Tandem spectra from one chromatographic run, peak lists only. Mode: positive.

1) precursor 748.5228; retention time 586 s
{166.126, 29}
{175.136, 27}
{195.150, 22}
{744.829, 27}
{745.164, 100}
{745.500, 83}
{745.839, 46}
{746.168, 39}
{746.508, 44}
{748.528, 71}

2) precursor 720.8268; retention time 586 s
{117.089, 8}
{137.104, 7}
{175.133, 9}
{235.161, 7}
{701.814, 6}
{702.143, 6}
{716.819, 14}
{717.155, 31}
{717.494, 12}
{720.822, 100}

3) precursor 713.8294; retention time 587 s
{215.141, 19}
{447.295, 17}
{547.859, 18}
{687.813, 18}
{710.494, 24}
{710.807, 75}
{711.146, 48}
{711.487, 100}
{711.813, 31}
{712.149, 15}

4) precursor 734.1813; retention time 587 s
{157.100, 19}
{175.138, 17}
{325.217, 13}
{705.468, 14}
{730.159, 14}
{730.489, 43}
{730.829, 100}
{731.165, 77}
{731.462, 20}
{731.497, 34}

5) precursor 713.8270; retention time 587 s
{108.087, 22}
{157.104, 22}
{175.133, 67}
{447.295, 33}
{495.320, 22}
{710.492, 39}
{710.805, 96}
{711.143, 100}
{711.483, 74}
{712.156, 30}

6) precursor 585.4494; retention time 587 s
{80.951, 6}
{179.119, 4}
{215.153, 4}
{331.205, 4}
{438.285, 4}
{529.385, 6}
{530.405, 4}
{583.387, 5}
{583.487, 4}
{585.452, 100}

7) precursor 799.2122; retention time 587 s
{117.092, 8}
{577.374, 10}
{686.806, 11}
{783.534, 10}
{795.207, 23}
{795.543, 21}
{796.242, 9}
{796.565, 11}
{797.544, 15}
{799.213, 100}

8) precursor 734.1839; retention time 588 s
{101.095, 22}
{173.076, 18}
{175.131, 24}
{206.134, 20}
{371.246, 21}
{505.332, 21}
{730.498, 22}
{730.828, 100}
{731.171, 69}
{731.497, 42}

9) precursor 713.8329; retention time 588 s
{115.075, 32}
{117.090, 47}
{157.123, 26}
{389.247, 30}
{489.320, 27}
{710.808, 47}
{711.140, 66}
{711.478, 100}
{711.817, 71}
{712.147, 39}

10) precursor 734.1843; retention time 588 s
{117.090, 66}
{137.106, 33}
{563.380, 35}
{665.448, 30}
{730.493, 59}
{730.824, 100}
{731.165, 83}
{731.436, 25}
{731.494, 85}
{734.179, 90}

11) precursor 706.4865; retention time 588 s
{81.031, 20}
{117.090, 21}
{273.197, 21}
{686.800, 50}
{687.136, 35}
{702.479, 42}
{702.804, 41}
{703.150, 36}
{703.493, 31}
{706.480, 100}

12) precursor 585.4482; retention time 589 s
{239.041, 7}
{251.115, 8}
{445.144, 7}
{545.358, 7}
{558.017, 7}
{581.449, 7}
{582.885, 9}
{583.116, 7}
{583.363, 11}
{585.448, 100}

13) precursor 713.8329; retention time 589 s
{101.094, 40}
{247.830, 43}
{305.875, 40}
{431.272, 37}
{438.284, 40}
{467.304, 35}
{710.802, 69}
{711.141, 100}
{711.473, 53}
{711.807, 52}

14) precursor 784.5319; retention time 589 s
{99.079, 8}
{736.171, 5}
{736.521, 6}
{765.522, 8}
{780.186, 8}
{780.532, 17}
{780.857, 7}
{781.533, 10}
{782.546, 7}
{784.530, 100}

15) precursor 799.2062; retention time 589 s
{99.077, 6}
{117.086, 7}
{349.896, 4}
{582.734, 4}
{740.484, 4}
{750.184, 5}
{795.541, 9}
{797.220, 11}
{797.560, 18}
{799.206, 100}

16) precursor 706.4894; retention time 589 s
{115.077, 17}
{175.134, 14}
{447.295, 15}
{621.429, 15}
{687.465, 17}
{687.799, 17}
{702.479, 33}
{702.819, 28}
{703.152, 44}
{706.479, 100}

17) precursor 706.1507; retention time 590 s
{115.074, 14}
{175.134, 16}
{215.159, 12}
{686.793, 11}
{687.131, 26}
{702.144, 46}
{702.482, 100}
{702.815, 58}
{703.149, 17}
{706.143, 85}

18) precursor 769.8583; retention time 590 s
{175.132, 13}
{678.443, 13}
{739.497, 17}
{750.512, 21}
{765.515, 24}
{765.857, 87}
{766.191, 33}
{766.496, 17}
{767.199, 15}
{769.853, 100}

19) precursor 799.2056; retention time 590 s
{186.123, 5}
{519.325, 5}
{563.379, 5}
{721.487, 5}
{744.453, 4}
{795.533, 5}
{795.885, 6}
{796.553, 5}
{797.560, 18}
{799.209, 100}

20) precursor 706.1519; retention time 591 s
{115.074, 8}
{233.177, 9}
{389.257, 8}
{686.800, 16}
{687.138, 17}
{702.147, 30}
{702.478, 50}
{702.815, 21}
{704.504, 8}
{706.145, 100}

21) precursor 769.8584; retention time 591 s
{117.089, 21}
{606.395, 10}
{720.821, 8}
{750.858, 15}
{765.490, 8}
{765.847, 29}
{766.188, 24}
{766.523, 13}
{767.535, 10}
{769.851, 100}

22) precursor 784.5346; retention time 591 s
{81.030, 5}
{175.128, 6}
{320.887, 5}
{697.187, 4}
{731.176, 6}
{780.529, 6}
{780.882, 4}
{782.547, 4}
{782.876, 9}
{784.533, 100}

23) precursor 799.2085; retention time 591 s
{264.180, 4}
{524.981, 4}
{721.824, 4}
{741.484, 5}
{745.162, 4}
{795.532, 4}
{796.541, 7}
{797.215, 13}
{797.548, 18}
{799.206, 100}

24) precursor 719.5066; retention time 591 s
{81.031, 25}
{115.075, 23}
{117.090, 36}
{233.175, 25}
{247.827, 22}
{339.894, 18}
{716.150, 100}
{716.493, 81}
{716.824, 46}
{719.503, 21}

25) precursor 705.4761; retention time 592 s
{117.089, 6}
{175.132, 6}
{686.807, 9}
{687.136, 16}
{701.472, 22}
{701.812, 97}
{702.148, 100}
{702.482, 51}
{702.814, 22}
{705.479, 54}

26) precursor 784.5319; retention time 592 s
{101.098, 5}
{166.125, 5}
{735.848, 4}
{765.184, 6}
{780.536, 7}
{780.858, 6}
{781.202, 7}
{782.508, 4}
{782.555, 5}
{784.533, 100}

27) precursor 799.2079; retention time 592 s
{117.087, 4}
{185.114, 3}
{562.389, 4}
{606.396, 4}
{721.505, 4}
{795.199, 8}
{795.534, 5}
{797.224, 7}
{797.560, 8}
{799.203, 100}

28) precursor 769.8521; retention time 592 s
{621.401, 8}
{715.464, 6}
{721.164, 7}
{735.510, 7}
{750.508, 10}
{765.853, 24}
{766.190, 10}
{766.518, 16}
{768.203, 17}
{769.857, 100}

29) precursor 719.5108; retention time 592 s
{99.082, 28}
{101.095, 27}
{175.133, 30}
{448.290, 27}
{687.143, 29}
{716.151, 80}
{716.487, 100}
{716.819, 63}
{717.497, 27}
{718.010, 28}

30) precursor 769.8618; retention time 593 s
{117.094, 4}
{175.132, 5}
{679.453, 4}
{720.830, 6}
{765.846, 17}
{766.177, 6}
{767.827, 5}
{767.871, 5}
{768.205, 8}
{769.855, 100}

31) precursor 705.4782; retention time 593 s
{108.084, 9}
{175.134, 9}
{687.146, 11}
{701.475, 29}
{701.812, 100}
{702.143, 83}
{702.476, 64}
{702.811, 11}
{703.142, 9}
{705.475, 75}

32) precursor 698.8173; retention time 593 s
{117.090, 28}
{466.300, 26}
{495.321, 22}
{503.319, 26}
{696.128, 46}
{696.473, 100}
{696.715, 26}
{696.801, 54}
{696.961, 30}
{697.137, 23}

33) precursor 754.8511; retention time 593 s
{117.093, 12}
{431.279, 13}
{439.268, 14}
{735.487, 15}
{735.846, 12}
{750.500, 13}
{750.845, 100}
{751.183, 80}
{751.512, 54}
{754.846, 98}

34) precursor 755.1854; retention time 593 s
{117.090, 17}
{701.477, 13}
{701.817, 13}
{735.838, 18}
{750.833, 13}
{751.178, 33}
{751.511, 46}
{751.854, 13}
{753.528, 11}
{755.180, 100}

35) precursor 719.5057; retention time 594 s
{99.081, 39}
{108.085, 43}
{117.093, 43}
{621.409, 38}
{716.147, 100}
{716.479, 59}
{716.812, 55}
{717.159, 40}
{717.490, 56}
{719.503, 71}

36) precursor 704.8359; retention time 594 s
{505.338, 7}
{686.801, 9}
{687.146, 9}
{701.479, 74}
{701.809, 100}
{702.148, 66}
{702.479, 54}
{702.809, 13}
{703.149, 7}
{704.845, 7}

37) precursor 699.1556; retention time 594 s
{99.079, 38}
{117.092, 32}
{247.830, 39}
{305.868, 34}
{467.311, 36}
{696.127, 96}
{696.465, 100}
{696.799, 75}
{697.138, 45}
{697.487, 36}

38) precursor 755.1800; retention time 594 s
{215.147, 6}
{701.472, 8}
{735.490, 7}
{735.836, 9}
{751.186, 8}
{751.510, 19}
{751.837, 13}
{752.521, 10}
{753.526, 8}
{755.184, 100}

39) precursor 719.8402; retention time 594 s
{157.120, 52}
{175.135, 42}
{233.175, 43}
{247.825, 41}
{389.247, 69}
{665.442, 41}
{679.476, 69}
{716.495, 69}
{716.818, 100}
{717.153, 56}

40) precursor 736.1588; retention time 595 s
{117.090, 4}
{157.122, 3}
{179.117, 2}
{335.222, 4}
{453.292, 2}
{453.794, 3}
{733.840, 3}
{734.181, 4}
{734.506, 3}
{736.169, 100}

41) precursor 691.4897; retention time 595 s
{687.138, 14}
{687.468, 31}
{687.803, 100}
{688.138, 42}
{688.476, 15}
{688.815, 9}
{689.008, 9}
{689.457, 11}
{689.711, 8}
{691.481, 8}

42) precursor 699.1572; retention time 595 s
{117.090, 34}
{175.134, 28}
{186.126, 42}
{247.828, 41}
{496.328, 36}
{582.384, 29}
{696.129, 76}
{696.467, 100}
{696.800, 77}
{696.959, 29}

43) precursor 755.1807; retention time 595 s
{175.131, 6}
{186.127, 6}
{735.496, 13}
{737.508, 6}
{750.850, 11}
{751.522, 16}
{751.849, 10}
{753.195, 8}
{753.528, 10}
{755.182, 100}

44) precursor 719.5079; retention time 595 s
{101.096, 49}
{108.084, 38}
{505.334, 41}
{621.419, 31}
{679.438, 30}
{715.812, 25}
{716.146, 47}
{716.487, 40}
{716.813, 28}
{719.506, 100}

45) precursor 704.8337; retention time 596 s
{99.080, 17}
{117.089, 24}
{186.122, 16}
{247.828, 20}
{325.216, 22}
{687.137, 18}
{701.479, 100}
{701.810, 95}
{702.140, 55}
{702.488, 62}

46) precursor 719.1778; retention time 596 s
{117.089, 32}
{175.137, 34}
{380.233, 34}
{447.294, 42}
{506.337, 41}
{620.395, 35}
{663.270, 32}
{716.149, 52}
{716.487, 100}
{719.168, 68}

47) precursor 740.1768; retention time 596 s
{686.805, 26}
{687.137, 18}
{687.467, 17}
{720.829, 21}
{721.164, 23}
{736.168, 61}
{736.502, 100}
{736.840, 52}
{737.167, 25}
{740.166, 53}

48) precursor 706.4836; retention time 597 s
{117.093, 3}
{175.134, 3}
{247.829, 2}
{305.872, 2}
{447.297, 2}
{679.460, 2}
{686.792, 2}
{704.496, 4}
{704.832, 4}
{706.483, 100}

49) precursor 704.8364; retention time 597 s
{233.177, 20}
{438.285, 24}
{563.373, 29}
{621.416, 29}
{701.478, 100}
{701.813, 99}
{702.142, 92}
{702.480, 48}
{702.803, 26}
{703.152, 28}

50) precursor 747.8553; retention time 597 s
{117.091, 42}
{175.130, 25}
{233.170, 23}
{424.275, 30}
{438.287, 21}
{687.463, 21}
{744.827, 76}
{745.165, 100}
{745.500, 71}
{746.169, 28}

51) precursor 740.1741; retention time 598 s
{687.137, 27}
{720.833, 12}
{721.159, 20}
{721.493, 11}
{736.168, 86}
{736.505, 81}
{736.839, 53}
{737.180, 12}
{738.510, 18}
{740.173, 100}

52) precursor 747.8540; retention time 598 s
{81.031, 34}
{115.074, 49}
{159.135, 33}
{389.258, 30}
{408.255, 31}
{706.485, 38}
{744.170, 33}
{744.840, 95}
{745.165, 100}
{745.494, 79}

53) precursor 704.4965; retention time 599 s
{117.089, 41}
{273.179, 40}
{447.286, 43}
{679.461, 45}
{699.155, 36}
{701.476, 65}
{701.818, 100}
{702.152, 76}
{702.483, 34}
{704.500, 74}

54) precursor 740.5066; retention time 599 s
{117.091, 14}
{175.132, 14}
{720.831, 9}
{721.158, 19}
{721.828, 9}
{736.499, 34}
{736.836, 31}
{737.177, 9}
{738.498, 14}
{740.505, 100}

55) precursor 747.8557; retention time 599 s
{117.094, 40}
{313.205, 36}
{576.386, 26}
{621.425, 25}
{721.156, 31}
{744.839, 30}
{745.172, 100}
{745.502, 71}
{745.831, 40}
{746.168, 25}

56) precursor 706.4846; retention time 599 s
{99.080, 2}
{115.077, 1}
{137.106, 1}
{175.133, 2}
{247.830, 2}
{267.178, 2}
{409.267, 1}
{704.498, 4}
{704.826, 2}
{706.483, 100}

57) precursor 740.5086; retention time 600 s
{175.130, 10}
{720.829, 16}
{721.164, 10}
{736.505, 31}
{736.840, 24}
{737.170, 16}
{738.526, 22}
{738.844, 15}
{738.996, 8}
{740.507, 100}

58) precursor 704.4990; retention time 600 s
{117.090, 49}
{389.257, 43}
{467.816, 46}
{496.331, 59}
{621.420, 58}
{679.466, 38}
{701.470, 60}
{702.145, 100}
{702.481, 56}
{704.503, 72}

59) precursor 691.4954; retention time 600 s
{166.129, 27}
{175.130, 25}
{233.175, 24}
{621.425, 27}
{687.803, 100}
{688.139, 34}
{688.471, 36}
{688.954, 40}
{689.204, 32}
{689.708, 29}

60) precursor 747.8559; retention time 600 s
{87.050, 28}
{301.199, 32}
{554.359, 32}
{706.489, 33}
{721.483, 38}
{744.830, 94}
{745.075, 30}
{745.163, 51}
{745.501, 100}
{746.185, 41}

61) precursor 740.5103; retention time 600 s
{117.090, 6}
{340.225, 5}
{685.432, 5}
{706.141, 5}
{720.819, 9}
{721.161, 8}
{736.498, 7}
{736.833, 14}
{738.522, 5}
{740.506, 100}

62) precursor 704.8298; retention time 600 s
{117.088, 49}
{186.124, 60}
{273.189, 65}
{409.263, 66}
{409.773, 52}
{429.279, 53}
{505.325, 52}
{701.477, 78}
{701.811, 100}
{702.479, 83}

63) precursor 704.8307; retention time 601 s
{175.129, 45}
{248.165, 57}
{390.254, 45}
{409.267, 86}
{505.333, 45}
{679.466, 59}
{680.459, 45}
{701.482, 100}
{701.818, 58}
{704.821, 56}

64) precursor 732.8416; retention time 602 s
{117.093, 39}
{307.188, 26}
{706.478, 37}
{706.813, 36}
{707.161, 27}
{729.475, 28}
{730.151, 36}
{730.491, 100}
{730.814, 48}
{731.160, 45}

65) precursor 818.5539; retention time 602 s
{117.091, 7}
{670.458, 7}
{670.959, 9}
{706.166, 9}
{769.525, 10}
{814.550, 23}
{814.892, 6}
{815.209, 12}
{815.544, 9}
{818.554, 100}

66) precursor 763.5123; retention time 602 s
{101.069, 92}
{117.093, 25}
{438.283, 26}
{706.150, 93}
{706.485, 100}
{706.813, 67}
{707.154, 32}
{740.171, 22}
{759.846, 37}
{760.174, 32}

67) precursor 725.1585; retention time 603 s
{663.455, 9}
{664.459, 6}
{685.436, 100}
{686.439, 41}
{687.443, 11}
{721.156, 21}
{721.495, 40}
{721.826, 30}
{722.159, 13}
{725.160, 12}

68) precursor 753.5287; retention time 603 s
{81.028, 35}
{117.089, 22}
{685.448, 21}
{706.484, 54}
{720.834, 25}
{749.843, 57}
{750.169, 100}
{750.496, 50}
{750.837, 45}
{753.533, 39}

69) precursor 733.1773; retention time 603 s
{438.285, 44}
{496.327, 46}
{525.347, 38}
{525.853, 44}
{688.440, 37}
{706.835, 39}
{730.154, 100}
{730.487, 51}
{730.828, 71}
{731.500, 40}

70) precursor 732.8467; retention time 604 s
{117.091, 48}
{325.222, 44}
{447.290, 47}
{706.484, 100}
{706.815, 96}
{707.151, 42}
{730.163, 65}
{730.494, 100}
{730.821, 45}
{731.162, 81}

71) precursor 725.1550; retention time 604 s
{663.454, 7}
{685.436, 100}
{686.439, 46}
{687.446, 7}
{706.479, 7}
{721.162, 27}
{721.495, 42}
{721.828, 39}
{722.161, 8}
{725.161, 17}

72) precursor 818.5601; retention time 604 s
{651.435, 7}
{709.486, 6}
{769.519, 8}
{793.530, 6}
{811.561, 5}
{814.215, 7}
{814.538, 5}
{814.869, 8}
{816.909, 17}
{818.557, 100}

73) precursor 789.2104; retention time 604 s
{99.077, 15}
{124.085, 34}
{505.325, 17}
{740.156, 18}
{769.519, 19}
{784.862, 18}
{785.201, 64}
{785.534, 64}
{785.866, 16}
{789.204, 100}

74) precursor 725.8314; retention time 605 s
{663.454, 8}
{664.456, 9}
{685.435, 100}
{686.440, 44}
{687.444, 10}
{706.812, 10}
{721.826, 8}
{722.166, 9}
{722.491, 9}
{725.831, 28}

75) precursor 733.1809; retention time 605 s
{99.081, 45}
{380.747, 43}
{389.243, 55}
{467.304, 54}
{554.882, 43}
{706.482, 47}
{730.493, 77}
{730.821, 100}
{731.161, 90}
{731.507, 46}

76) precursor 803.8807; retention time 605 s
{81.026, 7}
{706.468, 8}
{729.506, 5}
{750.841, 6}
{755.508, 8}
{799.558, 5}
{799.878, 17}
{800.211, 16}
{800.558, 8}
{803.880, 100}

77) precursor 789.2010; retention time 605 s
{117.093, 9}
{124.088, 26}
{233.173, 8}
{736.165, 6}
{769.520, 11}
{784.859, 25}
{785.204, 46}
{785.539, 46}
{787.218, 6}
{789.201, 100}

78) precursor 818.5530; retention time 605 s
{273.182, 4}
{618.827, 4}
{685.446, 5}
{755.157, 4}
{769.521, 7}
{798.857, 4}
{814.887, 4}
{816.551, 7}
{816.889, 6}
{818.557, 100}

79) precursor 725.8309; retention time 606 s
{495.267, 5}
{663.453, 10}
{664.455, 6}
{685.436, 100}
{686.441, 41}
{687.441, 8}
{706.149, 6}
{706.486, 6}
{721.829, 5}
{725.827, 38}

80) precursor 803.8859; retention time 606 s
{108.087, 5}
{117.090, 5}
{740.152, 5}
{754.830, 6}
{799.547, 9}
{799.884, 5}
{800.204, 7}
{800.551, 6}
{801.881, 8}
{803.881, 100}

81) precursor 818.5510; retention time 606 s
{357.229, 5}
{612.421, 7}
{627.417, 5}
{706.150, 5}
{740.165, 5}
{755.182, 6}
{814.209, 6}
{816.575, 5}
{816.863, 5}
{818.554, 100}

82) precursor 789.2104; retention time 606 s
{124.088, 11}
{670.924, 7}
{740.504, 7}
{769.519, 8}
{785.201, 24}
{785.541, 12}
{786.536, 8}
{787.228, 11}
{787.539, 12}
{789.201, 100}

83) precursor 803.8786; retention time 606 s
{157.122, 4}
{174.123, 4}
{612.408, 5}
{740.513, 6}
{789.196, 4}
{799.876, 6}
{800.201, 5}
{801.881, 7}
{802.227, 9}
{803.880, 100}

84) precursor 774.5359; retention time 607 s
{720.827, 17}
{721.493, 18}
{754.853, 31}
{755.195, 18}
{770.190, 23}
{770.524, 80}
{770.848, 18}
{771.204, 21}
{771.552, 17}
{774.527, 100}

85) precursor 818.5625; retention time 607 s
{706.489, 5}
{740.174, 4}
{768.167, 5}
{789.558, 4}
{792.699, 4}
{793.518, 4}
{814.540, 5}
{816.355, 4}
{816.913, 7}
{818.552, 100}

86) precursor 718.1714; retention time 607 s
{99.081, 44}
{157.121, 44}
{228.144, 28}
{286.860, 48}
{439.205, 35}
{467.298, 32}
{715.479, 100}
{715.813, 99}
{716.141, 86}
{716.481, 69}

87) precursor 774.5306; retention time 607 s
{81.030, 9}
{175.130, 13}
{721.164, 14}
{755.180, 15}
{770.195, 12}
{770.530, 88}
{770.862, 59}
{771.184, 15}
{772.012, 12}
{774.527, 100}

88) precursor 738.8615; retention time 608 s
{267.177, 42}
{331.217, 27}
{554.373, 25}
{721.158, 41}
{724.473, 27}
{735.501, 81}
{735.834, 100}
{736.165, 29}
{736.488, 57}
{736.839, 26}

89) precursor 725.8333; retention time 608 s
{685.435, 63}
{686.437, 25}
{706.145, 6}
{706.479, 7}
{721.826, 7}
{722.164, 8}
{722.483, 5}
{723.507, 7}
{724.181, 7}
{725.830, 100}

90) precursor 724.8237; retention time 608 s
{496.833, 10}
{685.437, 100}
{686.440, 52}
{706.481, 10}
{720.826, 35}
{721.164, 90}
{721.491, 98}
{721.835, 51}
{722.150, 26}
{724.827, 95}

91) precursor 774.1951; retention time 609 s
{101.076, 8}
{115.076, 8}
{273.190, 6}
{755.514, 10}
{769.851, 26}
{770.193, 100}
{770.521, 42}
{770.864, 41}
{771.188, 17}
{774.196, 61}

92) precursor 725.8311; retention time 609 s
{215.156, 4}
{447.295, 3}
{685.435, 20}
{686.437, 16}
{706.152, 7}
{706.479, 4}
{706.819, 3}
{722.156, 4}
{723.842, 5}
{725.828, 100}

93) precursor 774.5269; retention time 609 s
{117.094, 13}
{720.825, 12}
{725.844, 15}
{755.188, 17}
{755.523, 10}
{770.176, 13}
{770.519, 46}
{770.858, 43}
{771.193, 10}
{774.525, 100}

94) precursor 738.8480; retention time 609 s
{81.032, 39}
{186.123, 46}
{233.174, 44}
{325.222, 43}
{505.332, 46}
{554.877, 50}
{735.500, 100}
{735.843, 45}
{736.988, 44}
{738.851, 66}

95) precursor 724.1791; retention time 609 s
{685.438, 80}
{686.429, 25}
{706.143, 13}
{706.488, 14}
{720.827, 89}
{721.158, 100}
{721.496, 93}
{721.829, 44}
{722.146, 9}
{722.494, 11}

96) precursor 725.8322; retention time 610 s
{291.222, 2}
{437.278, 2}
{685.436, 13}
{686.438, 7}
{706.149, 4}
{722.488, 3}
{723.492, 4}
{723.841, 5}
{724.174, 4}
{725.830, 100}

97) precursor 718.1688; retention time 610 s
{267.176, 70}
{325.217, 44}
{409.267, 83}
{447.295, 42}
{525.349, 61}
{525.851, 58}
{714.718, 51}
{715.474, 100}
{715.815, 96}
{716.159, 74}

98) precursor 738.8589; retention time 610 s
{99.079, 39}
{195.149, 39}
{267.178, 68}
{447.295, 49}
{505.342, 41}
{735.499, 87}
{735.832, 89}
{736.157, 39}
{736.994, 42}
{738.864, 100}

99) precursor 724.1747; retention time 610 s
{267.176, 13}
{438.280, 13}
{685.436, 68}
{686.443, 22}
{720.823, 69}
{721.157, 100}
{721.493, 39}
{721.825, 30}
{722.176, 16}
{724.174, 16}

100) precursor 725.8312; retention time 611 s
{115.075, 2}
{117.093, 2}
{157.121, 2}
{685.438, 9}
{686.444, 3}
{706.156, 2}
{723.489, 2}
{723.835, 2}
{724.174, 4}
{725.831, 100}

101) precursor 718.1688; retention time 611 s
{99.079, 54}
{247.825, 62}
{248.165, 48}
{408.260, 65}
{409.269, 65}
{467.313, 51}
{715.476, 100}
{715.822, 81}
{716.152, 93}
{716.481, 50}

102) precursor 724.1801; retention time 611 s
{117.090, 25}
{438.292, 18}
{621.424, 23}
{685.435, 62}
{686.429, 21}
{720.824, 96}
{721.159, 100}
{721.494, 87}
{721.831, 47}
{722.491, 19}

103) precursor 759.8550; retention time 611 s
{706.149, 26}
{740.173, 34}
{740.504, 38}
{740.836, 28}
{755.515, 18}
{755.849, 100}
{756.041, 19}
{756.182, 40}
{756.519, 30}
{759.846, 47}

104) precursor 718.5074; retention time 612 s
{117.091, 56}
{247.830, 100}
{267.178, 48}
{437.279, 65}
{467.309, 46}
{496.328, 55}
{554.375, 49}
{715.482, 69}
{715.810, 66}
{716.482, 48}

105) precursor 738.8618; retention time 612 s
{438.287, 67}
{679.464, 51}
{734.828, 39}
{735.501, 100}
{735.835, 58}
{736.151, 58}
{736.222, 40}
{736.508, 39}
{736.992, 69}
{738.851, 61}

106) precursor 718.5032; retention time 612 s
{186.125, 72}
{325.216, 59}
{438.285, 65}
{447.299, 42}
{467.313, 56}
{496.327, 48}
{679.473, 46}
{715.814, 75}
{716.148, 100}
{716.489, 48}

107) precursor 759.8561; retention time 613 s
{706.149, 14}
{740.168, 13}
{740.498, 11}
{740.835, 13}
{755.520, 21}
{755.844, 34}
{756.182, 21}
{756.518, 11}
{758.193, 11}
{759.852, 100}

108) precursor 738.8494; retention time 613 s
{81.030, 40}
{215.151, 38}
{243.160, 36}
{732.839, 32}
{734.836, 40}
{735.170, 70}
{735.497, 56}
{735.701, 35}
{735.842, 100}
{736.524, 45}

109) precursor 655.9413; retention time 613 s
{158.102, 9}
{237.157, 9}
{598.936, 11}
{652.681, 9}
{652.777, 8}
{652.956, 20}
{653.423, 13}
{653.470, 10}
{653.990, 11}
{655.939, 100}

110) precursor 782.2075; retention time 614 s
{504.340, 12}
{724.814, 12}
{725.499, 31}
{725.835, 100}
{726.160, 32}
{726.499, 27}
{754.805, 14}
{778.846, 14}
{778.871, 15}
{779.523, 15}

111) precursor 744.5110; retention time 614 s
{725.489, 7}
{725.836, 10}
{726.489, 5}
{740.508, 95}
{740.841, 100}
{741.175, 87}
{741.508, 26}
{741.841, 14}
{742.173, 4}
{744.506, 10}

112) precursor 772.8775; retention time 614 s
{755.173, 12}
{768.861, 16}
{769.068, 15}
{769.183, 31}
{769.524, 79}
{769.859, 100}
{770.188, 47}
{770.519, 26}
{770.870, 20}
{771.197, 20}

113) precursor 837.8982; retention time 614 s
{173.077, 49}
{462.325, 20}
{725.839, 26}
{789.204, 23}
{804.218, 23}
{833.225, 22}
{833.568, 20}
{833.908, 37}
{834.222, 38}
{837.907, 100}

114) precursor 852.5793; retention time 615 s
{438.292, 12}
{489.319, 14}
{725.831, 17}
{803.549, 24}
{804.224, 16}
{848.244, 25}
{848.571, 23}
{850.552, 23}
{850.616, 26}
{852.567, 100}

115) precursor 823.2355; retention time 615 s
{661.782, 12}
{804.238, 13}
{818.558, 12}
{818.879, 28}
{819.223, 58}
{819.561, 65}
{820.083, 11}
{820.569, 13}
{821.547, 14}
{823.225, 100}

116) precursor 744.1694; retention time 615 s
{725.482, 8}
{726.160, 4}
{740.174, 29}
{740.506, 100}
{740.839, 88}
{741.173, 40}
{741.508, 18}
{741.842, 6}
{742.180, 3}
{744.164, 6}

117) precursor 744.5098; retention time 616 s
{725.489, 7}
{725.829, 9}
{726.172, 8}
{740.160, 6}
{740.509, 57}
{740.840, 100}
{741.174, 80}
{741.508, 17}
{741.845, 5}
{744.504, 18}

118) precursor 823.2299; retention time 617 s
{197.111, 13}
{803.532, 13}
{803.868, 15}
{818.884, 11}
{819.221, 30}
{819.557, 29}
{819.894, 16}
{820.550, 15}
{821.577, 20}
{823.228, 100}
